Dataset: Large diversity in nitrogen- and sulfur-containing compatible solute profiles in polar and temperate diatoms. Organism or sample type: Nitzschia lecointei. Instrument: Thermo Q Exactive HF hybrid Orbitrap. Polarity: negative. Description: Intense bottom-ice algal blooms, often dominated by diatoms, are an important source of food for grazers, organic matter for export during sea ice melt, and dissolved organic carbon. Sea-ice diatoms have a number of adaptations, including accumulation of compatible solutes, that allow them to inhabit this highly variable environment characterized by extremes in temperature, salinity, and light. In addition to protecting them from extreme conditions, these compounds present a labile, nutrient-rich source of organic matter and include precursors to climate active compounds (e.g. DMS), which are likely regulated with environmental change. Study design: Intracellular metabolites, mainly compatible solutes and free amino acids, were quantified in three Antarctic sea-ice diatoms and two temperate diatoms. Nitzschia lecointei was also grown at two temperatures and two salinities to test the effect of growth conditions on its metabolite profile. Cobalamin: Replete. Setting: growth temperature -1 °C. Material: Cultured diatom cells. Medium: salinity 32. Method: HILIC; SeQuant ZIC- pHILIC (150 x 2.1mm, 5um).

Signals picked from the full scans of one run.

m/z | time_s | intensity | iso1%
113.035 | 884 | 1.4e5 | -
134.071 | 884 | 1.2e5 | -
72.992 | 884 | 1.2e5 | -
73.028 | 884 | 1.0e5 | -
146.035 | 884 | 9.7e4 | -
238.879 | 885 | 1.3e5 | -
93.008 | 885 | 1.2e5 | -
339.904 | 886 | 1.3e5 | -
61.115 | 887 | 5.7e5 | -
150.066 | 887 | 5.1e5 | -
110.035 | 887 | 3.6e5 | -
125.035 | 887 | 3.1e5 | -
61.027 | 887 | 2.9e5 | -
172.062 | 887 | 2.3e5 | -
152.046 | 887 | 1.9e5 | -
100.039 | 887 | 1.6e5 | -
190.073 | 887 | 1.5e5 | -
237.124 | 887 | 1.1e5 | -
164.046 | 887 | 1.0e5 | -
164.082 | 887 | 8.5e4 | -
60.980 | 888 | 2.2e5 | -
242.904 | 888 | 1.5e5 | -
95.979 | 891 | 1.7e5 | -
60.957 | 892 | 3.0e5 | -
60.869 | 893 | 5.7e5 | -
176.932 | 893 | 3.1e5 | -
227.434 | 893 | 2.1e5 | -
301.163 | 893 | 1.2e5 | -
149.008 | 893 | 9.7e4 | -
157.015 | 894 | 6.4e5 | -
162.959 | 894 | 1.1e5 | -
96.976 | 894 | 1.1e5 | -
75.993 | 896 | 1.5e5 | -
61.027 | 897 | 3.0e5 | -
213.074 | 897 | 2.4e5 | -
131.035 | 898 | 6.7e5 | -
105.045 | 898 | 6.2e5 | -
122.035 | 898 | 5.0e5 | -
107.024 | 898 | 4.1e5 | -
173.046 | 898 | 1.8e5 | -
97.040 | 898 | 1.8e5 | -
216.897 | 898 | 1.3e5 | -
87.019 | 899 | 1.3e5 | -
115.075 | 900 | 1.0e5 | -
157.011 | 901 | 1.1e5 | -
148.961 | 902 | 1.5e5 | -
234.923 | 902 | 1.1e5 | -
117.928 | 903 | 1.8e5 | -
61.010 | 903 | 1.4e5 | -
60.967 | 904 | 6.9e5 | -
118.040 | 904 | 5.7e5 | -
198.078 | 904 | 2.6e5 | -
190.073 | 904 | 1.7e5 | -
164.046 | 904 | 1.3e5 | -
192.910 | 904 | 1.1e5 | -
110.043 | 905 | 1.0e5 | -
118.941 | 906 | 4.2e5 | -
171.011 | 906 | 2.1e5 | -
88.003 | 906 | 8.8e4 | -
66.009 | 907 | 3.0e5 | -
65.997 | 907 | 2.9e5 | -
93.008 | 907 | 1.9e5 | -
119.024 | 909 | 1.2e5 | -
173.082 | 910 | 1.8e5 | -
158.993 | 910 | 1.5e5 | -
61.017 | 911 | 6.4e5 | -
214.080 | 911 | 2.2e5 | -
115.039 | 911 | 1.1e5 | -
73.028 | 911 | 1.1e5 | -
96.056 | 912 | 1.6e5 | -
114.055 | 912 | 1.3e5 | -
339.904 | 913 | 7.2e4 | -
118.941 | 915 | 3.8e5 | -
60.974 | 916 | 1.9e5 | -
114.935 | 918 | 1.8e5 | -
242.904 | 918 | 1.2e5 | -
72.008 | 918 | 1.1e5 | -
172.976 | 919 | 1.7e5 | -
137.940 | 919 | 1.7e5 | -
227.431 | 920 | 1.9e5 | -
115.003 | 922 | 1.1e5 | -
135.944 | 923 | 3.6e5 | -
216.909 | 923 | 1.6e5 | -
75.993 | 923 | 1.5e5 | -
123.901 | 923 | 1.2e5 | -
111.019 | 924 | 1.6e5 | -
96.969 | 924 | 1.5e5 | -
121.051 | 925 | 6.3e5 | -
131.035 | 925 | 6.2e5 | -
118.040 | 925 | 5.7e5 | -
136.051 | 925 | 5.3e5 | -
163.062 | 925 | 4.6e5 | -
144.056 | 925 | 2.7e5 | -
133.040 | 925 | 1.6e5 | -
89.013 | 925 | 1.1e5 | -
88.003 | 925 | 1.1e5 | -
89.023 | 925 | 9.2e4 | -
61.017 | 926 | 7.3e5 | -
61.010 | 927 | 1.5e5 | -
72.992 | 927 | 1.4e5 | -
